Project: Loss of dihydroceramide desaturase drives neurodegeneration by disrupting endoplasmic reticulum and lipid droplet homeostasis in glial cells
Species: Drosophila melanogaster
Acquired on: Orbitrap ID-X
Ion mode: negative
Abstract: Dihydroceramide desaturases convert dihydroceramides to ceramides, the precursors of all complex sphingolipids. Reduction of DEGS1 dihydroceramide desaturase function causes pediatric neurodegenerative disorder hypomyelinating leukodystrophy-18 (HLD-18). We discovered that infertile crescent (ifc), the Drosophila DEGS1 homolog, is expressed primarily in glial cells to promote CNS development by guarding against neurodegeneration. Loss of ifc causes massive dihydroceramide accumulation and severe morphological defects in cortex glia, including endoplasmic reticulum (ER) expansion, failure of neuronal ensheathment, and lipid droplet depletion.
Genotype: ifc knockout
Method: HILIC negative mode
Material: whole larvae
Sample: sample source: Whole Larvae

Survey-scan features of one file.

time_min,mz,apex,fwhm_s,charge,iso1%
6.61,78.959,1.4e6,3,-,-
6.62,194.947,1.9e6,6,1,0
6.62,176.936,6.7e5,7,1,0
6.63,133.014,2.6e6,1,-,-
6.65,78.959,1.1e6,5,-,-
6.68,96.970,3.2e6,3,-,-
6.69,96.970,3.5e6,6,-,-
6.69,115.004,5.5e5,3,-,-
6.70,606.076,3.8e5,6,1,18
6.71,275.022,4.2e5,6,1,7
6.73,134.018,6.0e5,3,-,-
6.73,161.045,4.9e5,7,1,5
6.75,133.014,1.5e7,9,1,4
6.75,439.086,1.3e6,7,1,10
6.75,781.204,4.0e5,6,-,-
6.75,347.039,2.5e5,7,1,11
6.76,115.004,1.1e6,6,-,-
6.78,202.086,1.9e5,9,-,-
6.79,342.112,4.2e6,11,-,-
6.79,401.130,1.2e6,9,1,16
6.79,475.131,6.2e5,7,1,22
6.80,202.084,3.2e5,9,-,-
6.81,115.004,7.9e5,2,1,6
6.81,96.970,6.3e5,1,-,-
6.81,202.084,2.6e5,6,-,-
6.81,341.108,3.1e7,11,-,-
6.81,683.225,6.4e6,6,1,21
6.81,384.114,1.5e6,9,1,14
6.81,202.079,5.0e5,15,-,-
6.81,745.226,3.1e5,7,-,-
6.85,343.113,6.4e5,10,-,-
6.85,94.981,5.1e5,15,-,-
6.85,202.071,3.3e5,6,-,-
6.85,341.096,2.0e5,5,-,-
6.86,96.970,4.5e5,6,-,-
6.86,128.035,2.0e5,3,-,-
6.86,341.097,1.9e5,7,-,-
6.88,202.083,2.0e5,3,-,-
6.89,482.129,9.8e5,8,1,14
6.89,824.247,3.9e5,7,1,32
